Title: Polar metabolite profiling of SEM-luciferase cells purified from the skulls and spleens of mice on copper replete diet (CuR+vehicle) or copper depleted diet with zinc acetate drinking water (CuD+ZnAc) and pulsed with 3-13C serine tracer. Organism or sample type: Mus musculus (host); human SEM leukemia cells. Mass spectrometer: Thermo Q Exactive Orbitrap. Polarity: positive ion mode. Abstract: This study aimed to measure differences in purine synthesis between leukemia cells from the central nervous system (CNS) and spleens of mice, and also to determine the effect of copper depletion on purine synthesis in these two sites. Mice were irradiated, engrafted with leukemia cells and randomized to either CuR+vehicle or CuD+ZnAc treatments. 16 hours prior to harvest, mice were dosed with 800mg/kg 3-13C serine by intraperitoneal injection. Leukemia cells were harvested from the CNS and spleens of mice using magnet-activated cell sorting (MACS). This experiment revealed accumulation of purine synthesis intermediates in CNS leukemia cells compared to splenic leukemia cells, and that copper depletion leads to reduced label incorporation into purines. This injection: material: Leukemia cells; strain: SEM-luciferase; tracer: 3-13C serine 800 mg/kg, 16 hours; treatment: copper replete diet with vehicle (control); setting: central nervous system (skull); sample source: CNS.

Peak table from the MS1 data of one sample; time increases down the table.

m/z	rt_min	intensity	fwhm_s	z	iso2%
402.066	9.44	3.3e5	14	-	-
342.087	9.44	3.2e5	16	-	-
325.062	9.44	2.9e5	11	-	-
232.077	9.44	2.5e5	30	-	-
292.093	9.44	2.0e5	9	-	-
296.086	9.44	2.0e5	20	-	-
294.105	9.44	1.6e5	5	-	-
358.121	9.44	1.4e5	6	-	-
131.033	9.46	5.1e5	25	-	-
424.066	9.46	3.8e5	9	-	-
202.107	9.46	3.0e5	17	-	-
276.110	9.46	2.7e5	10	-	-
637.102	9.46	2.0e5	7	-	-
627.086	9.46	1.9e5	10	-	-
237.192	9.46	1.6e5	18	-	-
771.058	9.48	7.4e5	8	-	-
591.004	9.48	4.7e5	7	-	-
300.073	9.48	3.7e5	11	-	-
307.054	9.48	2.8e5	24	-	-
190.107	9.48	2.4e5	11	-	-
113.023	9.48	1.5e5	16	-	-
956.112	9.48	1.3e5	6	-	-
114.091	9.50	1.1e6	38	-	-
545.994	9.50	1.1e6	8	-	-
466.033	9.50	6.5e5	11	-	-
353.046	9.50	3.6e5	7	-	-
480.060	9.50	2.9e5	11	-	-
776.052	9.50	2.5e5	7	-	-
965.076	9.50	2.3e5	15	-	-
732.022	9.50	2.1e5	5	-	-
83.233	9.50	2.1e5	6	-	-
400.284	9.50	2.0e5	7	-	-
83.232	9.50	1.9e5	8	-	-
254.102	9.50	1.8e5	25	-	-
401.050	9.50	1.7e5	5	-	-
140.034	9.50	1.7e5	13	-	-
413.371	9.50	1.6e5	17	-	-
128.034	9.50	1.4e5	10	-	-
245.036	9.52	1.0e6	15	-	-
112.039	9.52	8.5e5	30	-	-
131.162	9.52	5.9e5	137	-	-
756.141	9.52	4.6e5	9	-	-
912.081	9.52	3.6e5	7	-	-
465.049	9.52	2.3e5	8	-	-
274.084	9.52	2.1e5	16	-	-
416.049	9.52	1.5e5	9	-	-
142.017	9.54	4.0e5	18	-	-
646.054	9.54	2.8e5	9	-	-
284.070	9.54	2.8e5	9	-	-
104.103	9.54	2.7e5	18	-	-
143.032	9.54	2.2e5	21	-	-
851.064	9.56	7.8e5	10	1	-
465.992	9.56	5.2e5	13	-	-
386.042	9.56	5.1e5	10	-	-
868.595	9.56	2.8e5	6	-	-
401.129	9.56	2.8e5	14	-	-
203.061	9.56	1.6e5	11	-	-
118.065	9.56	1.4e5	9	-	-
484.077	9.58	6.5e5	20	-	-
897.164	9.58	3.5e5	7	-	-
939.107	9.58	3.0e5	6	-	-
233.062	9.58	2.9e5	14	-	-
811.572	9.58	2.9e5	26	-	-
458.281	9.58	2.8e5	157	-	-
607.046	9.58	2.2e5	10	-	-
425.157	9.58	2.1e5	9	-	-
130.086	9.58	1.6e5	50	-	-
280.153	9.58	1.6e5	8	-	-
698.070	9.58	1.5e5	8	-	-
150.127	9.58	1.5e5	16	-	-
164.011	9.58	1.5e5	11	-	-
913.104	9.59	9.1e5	11	-	-
284.033	9.59	7.0e5	15	-	-
739.073	9.59	6.4e5	9	-	-
532.086	9.59	5.3e5	16	-	-
647.051	9.59	3.6e5	9	-	-
527.047	9.59	3.0e5	9	-	-
78.454	9.59	2.4e5	11	-	-
794.062	9.59	2.3e5	13	-	-
992.090	9.59	1.8e5	6	-	-
372.020	9.59	1.7e5	14	-	-
129.065	9.59	1.4e5	8	-	-
880.098	9.61	1.0e6	8	-	-
809.585	9.61	9.9e5	9	2	-
917.604	9.61	9.8e5	8	-	-
635.559	9.61	9.4e5	11	2	-
787.572	9.61	8.4e5	11	-	-
706.571	9.61	8.0e5	8	-	-
950.611	9.61	6.9e5	8	-	-
777.082	9.61	6.8e5	9	2	-
220.000	9.61	6.3e5	17	-	-
847.594	9.61	5.6e5	8	2	-
347.151	9.61	5.2e5	13	-	-
820.576	9.61	4.2e5	8	-	-
880.599	9.61	3.8e5	7	-	-
447.024	9.61	3.7e5	14	1	-
679.554	9.61	3.3e5	9	-	-
570.965	9.61	2.5e5	11	-	-
70.760	9.61	2.4e5	11	-	-
912.136	9.61	2.4e5	15	-	-
70.119	9.61	2.3e5	10	-	-
144.157	9.61	2.2e5	52	-	-
80.973	9.61	2.2e5	18	-	-
752.483	9.61	2.1e5	10	-	-
143.023	9.63	8.9e5	17	-	-
988.117	9.63	8.2e5	8	1	-
342.996	9.63	5.7e5	18	-	-
858.085	9.63	3.8e5	6	2	-
78.455	9.63	2.5e5	10	-	-
401.117	9.63	2.0e5	11	-	-
194.084	9.63	1.4e5	11	-	-
728.051	9.65	9.5e5	11	-	-
646.549	9.65	9.1e5	10	-	-
717.060	9.65	6.8e5	10	2	-
179.981	9.65	6.4e5	29	-	-
270.140	9.65	4.3e5	20	-	-
353.098	9.65	4.3e5	13	-	-
757.057	9.65	4.0e5	21	-	-
142.035	9.65	3.6e5	14	-	-
928.594	9.65	3.6e5	6	-	-
407.085	9.65	3.6e5	14	-	-
697.068	9.65	3.5e5	13	-	-
739.574	9.65	3.4e5	10	-	-
914.105	9.65	3.1e5	7	-	-
157.079	9.65	3.0e5	16	-	-
869.074	9.65	2.8e5	8	-	-
70.120	9.65	2.8e5	10	-	-
549.045	9.65	2.5e5	13	-	-
951.111	9.65	2.3e5	7	-	-
439.145	9.65	2.3e5	10	-	-
278.133	9.65	1.9e5	10	-	-
96.044	9.65	1.6e5	9	-	-
588.994	9.65	1.4e5	15	-	-
457.278	9.67	1.2e6	206	-	-
283.049	9.67	9.7e5	14	-	-
142.033	9.67	8.4e5	16	-	-
512.022	9.67	8.2e5	15	-	-
283.057	9.67	5.9e5	11	-	-
326.995	9.67	5.6e5	28	-	-
653.040	9.67	4.5e5	14	-	-
104.103	9.67	4.2e5	24	-	-
898.079	9.67	2.6e5	9	-	-
282.908	9.67	2.5e5	14	-	-
681.450	9.67	2.2e5	41	-	-
730.015	9.67	2.1e5	7	-	-
89.107	9.67	2.0e5	16	-	-
131.085	9.67	1.9e5	18	-	-
461.994	9.67	1.4e5	9	-	-
790.590	9.67	1.2e5	7	-	-
371.017	9.69	1.0e6	21	-	-
576.040	9.69	5.1e5	11	-	-
755.060	9.69	4.0e5	8	-	-
825.570	9.69	3.5e5	6	-	-
320.987	9.69	3.1e5	14	-	-
169.169	9.69	2.9e5	284	-	-
232.136	9.69	2.8e5	16	-	-
105.104	9.69	2.6e5	28	-	-
343.279	9.69	2.4e5	48	-	-
570.423	9.69	2.3e5	90	-	-
134.117	9.69	2.0e5	47	-	-
242.170	9.69	1.6e5	13	-	-
945.073	9.71	5.2e5	7	-	-
210.194	9.71	2.6e5	47	-	-
204.132	9.71	2.1e5	9	-	-
401.039	9.71	2.1e5	13	-	-
466.082	9.71	2.0e5	10	-	-
70.065	9.71	1.9e5	8	-	-
106.086	9.71	1.7e5	58	-	-
804.048	9.73	1.2e6	8	-	-
221.074	9.73	8.1e5	16	-	-
173.200	9.73	3.9e5	298	-	-
684.548	9.73	2.8e5	7	-	-
400.284	9.73	1.8e5	170	-	-
370.149	9.73	1.1e5	10	-	-
104.110	9.75	4.1e5	18	-	-
685.009	9.75	3.9e5	7	-	-
141.982	9.75	3.2e5	10	-	-
159.157	9.75	3.2e5	125	-	-
297.073	9.75	2.2e5	8	-	-
104.111	9.75	2.1e5	16	-	-
307.020	9.75	2.0e5	16	-	-
686.973	9.75	1.8e5	13	-	-
115.050	9.75	1.3e5	32	-	-
902.028	9.77	4.8e5	7	-	-
761.005	9.77	4.2e5	6	-	-
491.978	9.77	3.6e5	11	-	-
543.990	9.77	3.3e5	9	-	-
522.008	9.77	3.2e5	9	-	-
782.988	9.77	1.8e5	5	-	-
206.064	9.77	1.4e5	30	-	-
489.332	9.77	1.3e5	45	-	-
146.080	9.79	6.5e5	43	-	-
545.953	9.79	3.6e5	14	-	-
641.965	9.79	2.7e5	7	-	-
214.069	9.79	1.8e5	53	-	-
533.354	9.79	1.5e5	50	-	-
577.380	9.79	1.5e5	18	-	-
358.351	9.79	1.4e5	40	-	-
186.148	9.79	1.3e5	10	-	-
422.956	9.80	4.5e5	15	-	-
161.992	9.80	2.8e5	32	-	-
158.044	9.80	2.3e5	25	-	-
278.089	9.80	1.7e5	15	-	-
128.034	9.80	1.6e5	80	-	-
424.341	9.80	1.4e5	18	-	-
402.982	9.82	2.5e5	15	-	-
314.063	9.82	1.8e5	6	-	-
347.058	9.82	1.7e5	37	-	-
409.089	9.82	1.3e5	8	-	-
136.075	9.82	1.1e5	10	-	-
175.071	9.84	8.7e5	24	-	-
160.060	9.84	8.1e5	29	-	-
358.081	9.84	3.1e5	20	-	-
466.067	9.84	3.0e5	13	-	-
403.096	9.84	2.2e5	26	-	-
71.939	9.84	2.1e5	50	-	-
527.923	9.84	1.6e5	16	-	-
104.078	9.84	1.5e5	24	-	-
129.065	9.84	1.5e5	106	-	-
245.059	9.84	1.3e5	10	-	-
226.068	9.84	1.2e5	48	-	-
708.222	9.84	1.2e5	12	-	-
176.055	9.86	7.5e5	47	-	-
502.914	9.86	4.0e5	13	-	-
299.958	9.86	3.8e5	18	-	-
606.062	9.86	3.3e5	12	-	-
459.876	9.86	3.0e5	10	-	-
284.070	9.86	2.3e5	14	-	-
475.066	9.86	1.7e5	13	-	-
419.091	9.86	1.6e5	46	-	-
617.078	9.86	1.5e5	9	-	-
191.163	9.86	1.3e5	16	-	-
181.060	9.86	1.2e5	6	-	-
325.063	9.86	1.2e5	13	-	-
296.086	9.86	1.2e5	23	-	-
335.083	9.86	1.1e5	14	-	-
267.187	9.86	1.1e5	8	-	-
379.917	9.88	3.9e5	14	-	-
201.963	9.88	9.4e4	10	-	-
253.098	9.90	8.6e5	139	-	-
185.989	9.90	5.6e5	31	-	-
248.081	9.90	5.0e5	15	-	-
307.054	9.90	3.8e5	32	-	-
283.957	9.90	3.1e5	21	-	-
476.064	9.92	8.9e5	10	1	-
217.079	9.92	1.6e5	41	-	-
208.168	9.92	1.5e5	14	-	-
283.181	9.92	1.3e5	10	-	-
261.029	9.92	1.1e5	8	-	-
658.476	9.92	1.1e5	12	-	-
242.061	9.92	1.1e5	9	-	-
234.104	9.92	1.0e5	7	-	-
142.947	9.94	5.1e5	31	-	-
285.085	9.94	2.6e5	179	-	-
173.020	9.94	2.0e5	26	-	-
443.917	9.94	2.0e5	13	-	-
336.880	9.94	1.3e5	13	-	-
357.039	9.96	4.2e5	10	-	-
305.097	9.96	2.7e5	15	-	-
319.147	9.96	2.7e5	15	-	-
156.065	9.96	2.4e5	103	-	-
402.034	9.96	2.1e5	14	-	-
424.066	9.96	2.0e5	17	-	-
254.102	9.96	1.7e5	94	-	-
297.123	9.96	1.6e5	98	-	-
156.149	9.96	1.3e5	32	-	-
123.080	9.96	1.1e5	8	-	-
487.031	9.96	1.1e5	7	-	-
290.136	9.98	2.2e5	14	-	-
243.020	9.98	1.7e5	24	-	-
401.896	9.98	1.4e5	20	-	-
283.010	9.98	1.2e5	12	-	-
181.060	9.98	1.1e5	39	-	-
138.068	9.98	9.6e4	9	-	-
178.070	10.00	1.3e5	13	-	-
102.091	10.00	1.1e5	21	-	-
176.091	10.00	1.0e5	16	-	-
185.091	10.00	9.3e4	12	-	-
305.038	10.02	1.5e5	29	-	-
163.132	10.02	1.5e5	112	-	-
188.091	10.02	9.3e4	10	-	-
276.146	10.04	6.8e5	17	-	-
263.069	10.04	1.7e5	53	-	-
200.031	10.04	1.7e5	15	-	-
242.170	10.04	1.1e5	33	-	-
219.054	10.04	1.0e5	8	-	-
216.083	10.05	2.1e5	16	-	-
207.016	10.05	1.4e5	12	-	-
272.080	10.05	1.3e5	21	-	-
165.018	10.05	1.2e5	33	-	-
247.087	10.05	1.2e5	15	-	-
790.591	10.05	1.1e5	7	-	-
143.044	10.05	1.0e5	9	-	-
233.109	10.07	1.1e6	13	1	-
623.981	10.07	3.5e5	13	-	-
262.132	10.07	2.1e5	23	-	-
269.203	10.07	1.7e5	84	-	-
144.101	10.07	1.6e5	27	-	-
602.908	10.07	1.3e5	14	-	-
150.054	10.07	1.1e5	23	-	-
233.145	10.09	7.1e5	13	-	-
245.051	10.09	3.0e5	16	-	-
119.085	10.09	2.0e5	38	-	-
752.483	10.09	1.7e5	78	-	-
146.026	10.09	1.6e5	16	-	-
665.431	10.09	1.6e5	85	-	-
386.074	10.09	1.4e5	22	-	-
110.071	10.09	1.4e5	21	-	-
153.065	10.09	1.3e5	10	-	-
203.061	10.09	9.2e4	10	-	-
174.039	10.11	3.3e5	31	-	-
289.045	10.11	2.0e5	46	-	-
196.060	10.11	1.8e5	88	-	-
196.096	10.11	1.3e5	112	-	-
729.072	10.13	3.1e5	13	-	-
174.075	10.13	1.9e5	83	-	-
504.934	10.13	1.6e5	15	-	-
97.027	10.13	1.4e5	8	-	-
213.158	10.13	1.2e5	7	-	-
70.065	10.13	1.1e5	44	-	-
109.101	10.13	1.0e5	5	-	-
234.072	10.13	9.7e4	15	-	-
304.150	10.13	9.2e4	10	-	-
342.087	10.15	1.0e6	31	-	-
227.052	10.15	2.1e5	15	-	-
382.045	10.15	1.8e5	10	-	-
504.949	10.15	1.5e5	16	-	-
104.110	10.15	1.3e5	6	-	-
189.195	10.15	1.1e5	16	-	-
267.076	10.15	1.0e5	6	-	-
393.083	10.17	2.7e5	33	-	-
123.080	10.17	9.3e4	12	-	-
124.015	10.17	9.2e4	6	-	-
610.035	10.19	3.1e5	14	-	-
198.036	10.19	2.3e5	33	-	-
277.046	10.19	1.4e5	15	-	-
389.112	10.19	1.4e5	12	-	-
631.116	10.21	4.2e5	14	-	-
893.100	10.21	3.6e5	10	-	-
347.042	10.21	3.4e5	28	-	-
868.109	10.21	2.2e5	15	1	-
370.149	10.21	1.3e5	32	-	-
114.110	10.21	1.3e5	8	-	-
289.239	10.21	1.1e5	17	-	-
172.096	10.21	1.1e5	10	-	-
370.313	10.21	1.1e5	5	-	-
286.239	10.23	4.5e5	330	-	-
184.027	10.23	2.6e5	12	-	-
155.081	10.23	1.7e5	89	-	-
429.362	10.23	1.3e5	33	-	-
158.117	10.23	1.2e5	39	-	-
104.110	10.23	1.1e5	7	-	-
450.049	10.23	9.1e4	8	-	-
315.068	10.25	9.0e5	20	-	-
278.077	10.25	2.2e5	46	-	-
370.115	10.25	1.9e5	20	-	-
444.283	10.25	1.8e5	226	-	-
343.090	10.25	1.4e5	25	-	-
361.998	10.25	1.2e5	10	-	-
512.382	10.25	1.1e5	8	-	-
319.050	10.25	9.9e4	13	-	-
219.002	10.27	2.7e5	10	-	-
171.004	10.27	2.0e5	15	-	-
577.380	10.27	1.5e5	88	-	-
318.068	10.27	1.4e5	14	-	-
382.111	10.27	1.3e5	13	-	-
451.141	10.27	1.3e5	17	-	-
178.070	10.27	1.0e5	13	-	-
118.090	10.27	9.9e4	14	-	-
468.360	10.27	9.5e4	10	-	-
86.096	10.27	9.1e4	9	-	-
208.168	10.29	1.5e5	132	-	-
207.016	10.29	1.1e5	18	-	-
709.482	10.29	1.1e5	7	-	-
210.183	10.29	9.3e4	20	-	-
388.011	10.30	3.2e5	13	-	-
205.080	10.30	3.0e5	15	-	-
119.085	10.30	1.8e5	8	-	-
313.018	10.30	1.5e5	10	-	-
316.069	10.30	1.0e5	13	-	-
412.367	10.32	6.2e5	183	1	-
116.143	10.32	2.0e5	152	-	-
136.111	10.32	1.2e5	28	-	-
273.029	10.34	6.6e5	14	-	-
252.987	10.34	5.0e5	12	-	-
303.036	10.34	4.3e5	36	-	-
333.031	10.34	2.1e5	45	-	-
231.007	10.34	2.0e5	10	-	-
396.177	10.34	1.7e5	43	-	-
350.055	10.34	1.6e5	32	-	-
428.058	10.34	1.6e5	25	-	-
393.990	10.34	1.5e5	6	-	-
424.341	10.34	1.2e5	25	-	-
287.030	10.34	1.2e5	9	-	-
200.127	10.34	1.2e5	36	-	-
491.060	10.34	1.1e5	13	-	-
267.076	10.34	1.1e5	8	-	-
363.075	10.36	3.2e5	65	-	-
346.108	10.36	2.8e5	12	-	-
117.073	10.36	1.1e5	23	-	-
